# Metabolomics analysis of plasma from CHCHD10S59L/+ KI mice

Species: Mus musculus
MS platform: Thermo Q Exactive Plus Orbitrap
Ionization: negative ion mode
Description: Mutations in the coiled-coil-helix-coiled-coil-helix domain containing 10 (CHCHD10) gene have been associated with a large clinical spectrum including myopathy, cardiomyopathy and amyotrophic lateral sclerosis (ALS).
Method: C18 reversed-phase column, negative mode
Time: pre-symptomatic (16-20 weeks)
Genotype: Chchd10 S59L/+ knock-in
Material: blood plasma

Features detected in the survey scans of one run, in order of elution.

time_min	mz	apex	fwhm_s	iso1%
1.12	231.045	9.5e5	3	-
1.12	415.067	8.5e5	6	-
1.12	165.040	7.0e5	17	-
1.12	146.045	3.2e5	5	-
1.12	145.923	2.4e5	1	-
1.13	122.975	5.9e5	8	-
1.13	259.951	3.5e5	6	-
1.13	418.964	3.5e5	4	-
1.13	387.072	3.4e5	6	-
1.13	373.009	3.1e5	4	-
1.14	641.091	1.0e6	17	-
1.14	117.918	4.6e5	8	-
1.14	300.006	8.2e5	7	-
1.14	443.921	7.0e5	5	-
1.14	353.996	3.5e5	4	-
1.14	129.018	3.4e5	7	-
1.14	341.002	3.3e5	4	-
1.14	143.034	2.8e5	8	-
1.14	140.985	2.7e5	8	-
1.14	196.895	2.2e5	3	-
1.14	628.094	2.0e5	2	-
1.15	96.959	7.2e5	4	-
1.15	88.039	5.4e5	3	-
1.15	687.003	5.3e5	5	-
1.15	113.023	3.3e5	13	-
1.15	740.222	2.2e5	2	-
1.15	100.932	2.0e5	3	-
1.16	642.094	3.6e5	2	-
1.16	630.993	2.5e5	3	-
1.16	67.274	2.1e5	8	-
1.16	124.006	3.9e5	7	-
1.16	360.999	3.1e5	4	-
1.16	72.896	1.6e5	3	-
1.17	94.980	4.1e5	3	-
1.17	184.985	8.5e5	6	-
1.17	179.055	7.0e5	49	-
1.17	118.926	3.2e5	11	-
1.17	207.014	2.2e5	4	-
1.18	103.002	6.5e5	6	-
1.18	691.003	3.0e5	5	-
